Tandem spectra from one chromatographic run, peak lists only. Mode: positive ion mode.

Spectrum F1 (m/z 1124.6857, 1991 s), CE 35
intense	1066.6633
moderate	995.6268,1066.0220,1106.5901
faint	864.5200,1038.5596,1067.6796,1096.6088,1105.8726

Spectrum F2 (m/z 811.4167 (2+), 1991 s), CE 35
intense	680.2396,736.7965,737.4998
moderate	666.4454,680.9990,722.9970,788.5457,794.0187,1066.4572,1164.6322,1165.5447,1222.4325
faint	308.2650,728.1862,802.5177,1065.3955,1166.5491,1223.5972

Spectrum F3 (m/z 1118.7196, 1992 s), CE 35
intense	1086.4519,1100.7117
moderate	486.2526,517.5717,891.3551,1005.6895,1072.4333,1090.9265

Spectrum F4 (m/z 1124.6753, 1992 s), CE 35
intense	1065.7251,1066.6477
moderate	995.5691,1105.7173,1106.5906
faint	864.4749,994.4990,1038.6687,1067.5593,1096.6455

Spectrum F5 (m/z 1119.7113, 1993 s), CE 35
intense	354.2591,1101.1130,1101.8464
moderate	662.4261,919.4974

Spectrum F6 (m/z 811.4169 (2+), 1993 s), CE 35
intense	680.2774,736.7791,737.4049
moderate	666.2324,680.9527,722.7914,788.3137,788.9930,793.7411,1066.4326,1164.5154,1165.5769,1222.5743
faint	723.5134,728.4849,1065.3787,1166.6133,1221.4420

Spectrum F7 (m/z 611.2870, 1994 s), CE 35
intense	397.2497,398.2431,399.3276,449.2042,450.3017,579.2282
moderate	195.0272,366.2607,367.2310,370.2554,437.0924,438.1841,448.1869
faint	196.1037,236.2383,365.2824,369.1407,593.2692

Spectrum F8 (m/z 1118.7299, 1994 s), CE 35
intense	981.2355,1082.7587,1100.1326,1101.0242
moderate	664.7809,666.4761,788.8640,871.4006,925.9974,1030.7408

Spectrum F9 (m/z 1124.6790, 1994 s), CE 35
intense	1066.6445
moderate	1065.7749,1106.6467
faint	864.4747,994.7094,995.5892,1038.5586,1067.6831,1096.6047,1105.7356

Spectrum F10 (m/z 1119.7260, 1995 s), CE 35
intense	538.1163,565.3579,756.4824,854.7738,1005.1323
moderate	339.0000,372.3526,664.9905,1006.7517,1075.4641

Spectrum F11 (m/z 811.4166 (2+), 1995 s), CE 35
intense	680.2170,736.9276
moderate	666.2329,680.9307,722.8004,788.5157,793.6552,1165.5651
faint	667.0359,723.4693,728.4388,737.8407,1065.4073,1066.4387,1164.5221,1166.5181,1221.5365,1222.5677

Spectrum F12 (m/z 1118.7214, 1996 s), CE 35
intense	664.0709,666.7635,768.4499,1074.7422,1100.4639
moderate	938.6843

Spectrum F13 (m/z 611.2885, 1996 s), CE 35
intense	398.2626,399.2888,449.2828,450.3095,579.2407
moderate	195.0736,196.0543,366.2236,367.1974,369.1974,397.2258,437.2767,438.2139,448.2316
faint	236.1288,237.2064,368.1971,370.0925

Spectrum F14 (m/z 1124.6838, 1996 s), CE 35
intense	1066.6382
moderate	1065.7399,1106.5413
faint	864.4812,995.6948,1038.5647,1067.6523,1096.6747

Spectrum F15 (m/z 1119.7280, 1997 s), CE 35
intense	1059.4312,1101.6313
moderate	486.2293,517.6255,600.4086,680.9199,993.5769

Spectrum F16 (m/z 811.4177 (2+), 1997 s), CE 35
intense	680.2413,736.7794,737.4843
moderate	666.1866,681.0251,722.8011,788.5333,793.5681,1066.4963,1164.5066,1165.4983
faint	666.8274,723.4759,728.1953,801.9711,1065.6836,1166.5441,1222.5782

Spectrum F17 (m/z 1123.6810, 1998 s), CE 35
intense	1066.5281
moderate	1106.6182
faint	864.6046,995.6803,1038.5349,1067.6918,1096.6080

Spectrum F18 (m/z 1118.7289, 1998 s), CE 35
intense	486.5574,538.3699,682.2761,956.3573,987.2388,1060.4310
moderate	666.4052,727.4741,778.1260,878.2776,902.5978

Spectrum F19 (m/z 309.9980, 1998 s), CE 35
intense	246.0674,267.9012,282.0611
moderate	202.1048,203.9444,244.0222,245.2029,247.0636
faint	175.0883,176.9916,180.1588,208.0769,209.1405,210.1320,211.1426,224.9542,240.0826

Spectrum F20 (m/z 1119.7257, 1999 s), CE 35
intense	890.4091,965.9005,1091.8486,1101.8491
moderate	383.1859,475.3285,683.5825,753.5670,1075.5571,1092.6973

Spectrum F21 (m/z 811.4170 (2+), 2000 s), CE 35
intense	680.2343,736.9446
moderate	666.2681,681.0341,723.0143,788.5598,793.8638,1066.4755,1165.4856
faint	666.8901,728.0785,737.9702,995.5150,1065.5691,1164.5143,1166.4923,1222.5370,1223.6422

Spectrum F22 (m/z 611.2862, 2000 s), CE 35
intense	397.2435,398.2769,399.2269,449.2881,450.3270,579.2744
moderate	195.0730,196.0232,366.3433,367.2064,370.3241,437.3346,438.3014,448.2940
faint	365.3234,369.2364,436.2843,593.2797

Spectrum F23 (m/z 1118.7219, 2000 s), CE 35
intense	682.7690,756.8582,862.8782,948.9297,956.3314,989.5173,1047.2457,1060.9236
moderate	367.2245,485.4935,504.3773,664.0369,825.2881

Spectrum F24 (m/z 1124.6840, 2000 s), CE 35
intense	1065.6068,1066.6157
moderate	1105.6458,1106.6030
faint	864.5345,994.8119,995.6648,1037.6943,1038.5521,1067.6621,1096.5696

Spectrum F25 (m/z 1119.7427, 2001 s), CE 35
intense	681.2939,688.1427,795.0322,799.3911,891.2667,892.2112,1022.6172,1061.9519,1090.6421,1101.7504
moderate	1074.4403

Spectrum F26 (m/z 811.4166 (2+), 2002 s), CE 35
intense	680.4630,736.7397,788.5519
moderate	666.4042,679.7839,722.8558,728.1937,737.4777,793.5935,1066.4558,1164.4534,1165.4707,1222.5804
faint	681.3450,1065.4305,1166.4235,1221.4901,1223.6047

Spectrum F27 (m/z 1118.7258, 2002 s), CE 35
intense	505.2675,855.2886,953.6089,1060.6338,1074.5432,1092.4734,1111.3267
moderate	682.1061

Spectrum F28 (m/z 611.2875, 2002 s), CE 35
intense	397.2639,398.2416,399.2819,449.2474,450.2558,579.3118
moderate	195.0590,196.0766,366.1788,367.2476,369.2141,370.3004,437.1645,438.2438,448.1920
faint	236.2410,436.1458,593.3355

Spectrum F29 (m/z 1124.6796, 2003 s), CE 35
intense	1066.5391
moderate	1106.5377
faint	994.7732,995.5671,1038.6926,1067.6412,1096.4941

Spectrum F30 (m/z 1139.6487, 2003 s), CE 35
intense	1081.5051,1121.6091
faint	1010.5437,1053.6333,1082.5240,1111.6348

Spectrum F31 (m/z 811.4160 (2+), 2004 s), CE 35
intense	680.2795,736.9543
moderate	666.1644,680.9705,723.0049,788.4970,1165.4510
faint	727.8630,728.6697,737.9387,793.3382,794.0273,995.4487,1065.4625,1066.5518,1164.4995,1166.6000,1222.4865

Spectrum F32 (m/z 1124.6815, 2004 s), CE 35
intense	1065.6455,1066.6311
moderate	1105.8069,1106.6250
faint	864.5570,994.5908,995.7043,1038.5759,1067.6538,1096.5975

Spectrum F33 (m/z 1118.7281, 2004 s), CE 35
intense	498.3565,666.0826,682.5526,956.0408,1074.8353
moderate	648.4581,779.1838,953.9524

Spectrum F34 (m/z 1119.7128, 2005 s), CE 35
intense	486.2859,666.1237,942.3571,949.5396,966.2166,990.4832
moderate	941.5675,962.3163

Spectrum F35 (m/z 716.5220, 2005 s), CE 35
intense	575.4159

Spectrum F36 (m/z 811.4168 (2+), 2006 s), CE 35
intense	680.2657,736.7840,737.4711
moderate	666.3167,680.9760,722.9299,788.2864,789.0466,794.0035,1164.4957,1165.5312,1166.5637
faint	727.9472,802.0659,995.4692,1065.4586,1066.4485,1222.4900

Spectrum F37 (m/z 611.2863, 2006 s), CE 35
intense	397.1912,398.2496,399.2654,449.2291,450.3049,579.2927
moderate	195.1180,196.0624,367.1951,438.1962,448.2241
faint	366.2272,368.2814,369.2685,370.1517,437.2924,593.2040,594.3231

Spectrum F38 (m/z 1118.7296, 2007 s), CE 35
intense	906.2977,1086.4368,1100.4224
moderate	682.3992,758.8716,944.0229,1061.9401,1074.6611,1075.8572
faint	397.4330

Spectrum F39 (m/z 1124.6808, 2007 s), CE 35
intense	1065.5685,1066.5792
moderate	1105.6497,1106.6306
faint	863.4329,994.7415,995.5837,1038.6389,1067.5049,1096.6248

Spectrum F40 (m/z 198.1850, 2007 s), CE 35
intense	69.0998,81.1076,83.1017,93.0680,97.0830,121.1608
moderate	67.0518,79.0425,85.0213,86.0906,111.0930,114.1215,125.1324,135.1222,139.0565,180.2169
faint	124.0839,161.1550

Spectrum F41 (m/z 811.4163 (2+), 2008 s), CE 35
intense	680.1920,736.9399
moderate	666.2650,680.9348,722.8292,788.4628,1165.4810
faint	667.0439,728.0369,737.9078,793.3596,794.0300,995.3999,1065.5548,1066.4951,1164.5088,1166.5316,1222.5094

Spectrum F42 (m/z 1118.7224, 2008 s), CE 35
intense	412.2495,518.5208,681.1248,778.5734,795.3397,871.1532,892.4806,1102.0679
moderate	908.7122,1100.7430

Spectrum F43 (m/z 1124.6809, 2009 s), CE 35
intense	1066.6085
moderate	1065.9668,1106.6069
faint	864.5186,994.9722,995.6936,1038.7120,1067.6428,1096.6354

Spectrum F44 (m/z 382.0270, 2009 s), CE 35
intense	313.8687

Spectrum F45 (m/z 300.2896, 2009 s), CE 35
intense	282.3200

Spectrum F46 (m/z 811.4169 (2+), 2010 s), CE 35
intense	680.2402,736.8143,737.4875
moderate	666.5497,680.9464,722.9858,788.5301,793.8906,1164.5250,1165.5410,1222.5110
faint	308.2081,665.8056,728.0676,995.5230,1065.5404,1066.4863,1166.5800

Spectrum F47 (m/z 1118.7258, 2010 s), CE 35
intense	486.4694,682.4597,686.9930,795.4329,862.4554,909.7568,1081.8699,1100.4978
moderate	575.6180,633.3431

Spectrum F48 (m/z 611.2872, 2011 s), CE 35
intense	398.2391,399.2630,449.2035,450.2842,579.3871
moderate	195.1289,366.2458,367.2678,397.1672,438.2296,448.2343
faint	196.1302,237.2232,365.2797,369.1666,370.2377,437.1334,593.3668

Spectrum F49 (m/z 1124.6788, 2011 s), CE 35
intense	1065.7145,1066.6393
moderate	1105.7532,1106.6416
faint	864.4645,994.7347,995.6096,1038.6620,1062.7001,1067.6360,1096.5411

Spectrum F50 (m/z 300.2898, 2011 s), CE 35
intense	282.3054

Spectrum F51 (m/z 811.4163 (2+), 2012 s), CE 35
intense	680.2274,736.9911
moderate	666.1965,680.8918,722.7782,736.3697,788.4293,1164.4701,1165.4917
faint	666.8796,723.4642,728.0707,737.9191,789.1541,793.6243,1066.4990,1166.5175,1222.5417

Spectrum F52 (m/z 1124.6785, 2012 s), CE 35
intense	1065.6604,1066.6061
moderate	1105.5972,1106.5859
faint	864.5275,994.5854,995.6107,1038.5281,1067.6738,1096.5931

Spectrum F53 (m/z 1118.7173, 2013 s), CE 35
intense	485.2329,536.1801,648.4395,1098.7377
moderate	638.0496,666.2122,1060.4109,1100.6265,1116.5339
faint	742.9503

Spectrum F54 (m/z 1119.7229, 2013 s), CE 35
intense	390.3125,501.3389,814.5815,834.6215,957.4700,989.9684,1060.6232,1101.3950
moderate	488.4307,608.5004,632.2695,706.0848,796.5495,917.6160,1083.2001
faint	682.3701

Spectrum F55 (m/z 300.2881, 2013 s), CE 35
intense	282.2789

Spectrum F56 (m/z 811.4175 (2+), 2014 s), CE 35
intense	680.2513,736.7141,737.4239
moderate	666.1934,681.0594,722.8900,788.3198,789.0476,793.6655,1164.5588,1165.5369,1222.5345
faint	802.1287,995.5933,1065.3925,1066.5193,1166.6306,1221.5000

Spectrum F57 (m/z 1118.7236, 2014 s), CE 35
intense	682.2770,794.0260,795.4567,894.9006,955.0662,1060.1866
moderate	663.0911

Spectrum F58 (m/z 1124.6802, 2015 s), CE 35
intense	1065.6179,1066.6174
moderate	1105.6362,1106.6240
faint	994.4546,995.5435,1037.6379,1038.6870,1067.6953,1096.6379

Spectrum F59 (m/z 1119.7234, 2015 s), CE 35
intense	485.8169,696.4757,795.4133,805.2343,806.9263,837.4131,847.0009,873.7003,939.5886,1097.4718,1101.5380
moderate	663.0681,816.6465,921.3685,1061.6891,1081.7740

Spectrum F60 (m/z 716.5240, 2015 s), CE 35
intense	575.5442

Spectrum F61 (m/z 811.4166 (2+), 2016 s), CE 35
intense	680.2476,736.9456
moderate	666.3444,681.0490,722.7574,788.4283,1165.5591
faint	723.4366,728.0899,737.9888,793.1970,794.0254,995.4715,1065.4136,1066.4639,1164.6608,1166.5125,1222.5222

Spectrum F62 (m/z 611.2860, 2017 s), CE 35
intense	398.2489,399.2829,449.2681,450.2380,579.1652
moderate	195.0739,196.1266,367.1668,397.2612,437.1699,438.1611,448.2433
faint	197.1910,366.2731,368.2246,369.1693,370.0913,593.2512

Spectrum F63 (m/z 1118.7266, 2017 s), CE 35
intense	762.2960,780.0302,1005.4946,1100.8931
moderate	603.5842,666.2008,672.8434,681.4996,682.3549,745.3067,891.4165,918.8409,989.6252,1081.8347

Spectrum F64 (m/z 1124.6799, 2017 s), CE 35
intense	1065.7188,1066.6534
moderate	1105.7715,1106.6331
faint	864.5099,994.5254,995.6077,1038.5737,1067.5657,1096.6294

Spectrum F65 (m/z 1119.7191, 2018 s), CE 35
intense	649.3064,795.4020,987.3427,990.6252,1085.5691,1091.7661,1101.4148
moderate	507.4118,1102.1187

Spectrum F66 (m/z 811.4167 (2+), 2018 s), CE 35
intense	680.3994,736.7717,737.5131
moderate	666.1780,722.8845,788.5349,1164.5203,1165.5479,1222.5278
faint	666.9476,681.4492,727.8788,793.7000,802.2169,995.3560,1065.3899,1066.4338,1166.4546

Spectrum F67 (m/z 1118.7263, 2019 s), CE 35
intense	909.5909,955.8569,1100.6807
moderate	458.3611,892.1791,1056.7554,1060.9357

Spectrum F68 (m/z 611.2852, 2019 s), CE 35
intense	397.2642,398.3227,399.3452,449.1811,450.2047,579.2617
moderate	195.0119,196.0410,366.1860,367.2562,438.3046,448.1905
faint	236.1860,237.1841,369.2217,370.1554,436.2337,437.1852

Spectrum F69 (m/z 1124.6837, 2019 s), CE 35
intense	1065.6338,1066.6298
moderate	1106.6113
faint	994.5078,995.6036,1038.6816,1067.6567,1096.5723,1105.6154

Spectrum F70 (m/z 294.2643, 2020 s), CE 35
intense	249.0711
faint	276.2188

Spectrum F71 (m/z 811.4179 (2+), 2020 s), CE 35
intense	680.5421,736.9488
moderate	666.2567,679.8930,722.7675,788.3629,793.6216,1164.6431,1165.5610,1222.5940
faint	728.0954,737.9909,789.1174,794.5462,802.1201,995.4236,1066.4083,1166.6202

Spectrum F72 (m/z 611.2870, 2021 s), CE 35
intense	397.2378,398.2790,399.2816,449.2291,450.2181,579.3607
moderate	194.9569,236.1744,366.2721,367.2740,369.1747,438.2532,448.2982
faint	196.0555,237.2598,365.3318,437.2001,594.3486

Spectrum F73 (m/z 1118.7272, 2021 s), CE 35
intense	357.3518,502.9619,609.3048,810.3278,828.4828,954.3756,956.1205,990.7128,1005.7195,1057.5424,1100.7546
moderate	485.1685,571.1248,576.4554,795.0016,1059.6199

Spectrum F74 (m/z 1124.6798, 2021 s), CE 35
intense	1066.6144
moderate	1065.7079,1106.6354
faint	864.5234,994.8145,995.5808,1038.6143,1067.5455,1096.6538,1105.7256

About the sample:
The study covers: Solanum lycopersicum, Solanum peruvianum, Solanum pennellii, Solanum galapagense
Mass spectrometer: LTQ-FT (Thermo Fisher Scientific)
This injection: tissue: fruit; organism: Solanum peruvianum; cultivar: LA0372
Project: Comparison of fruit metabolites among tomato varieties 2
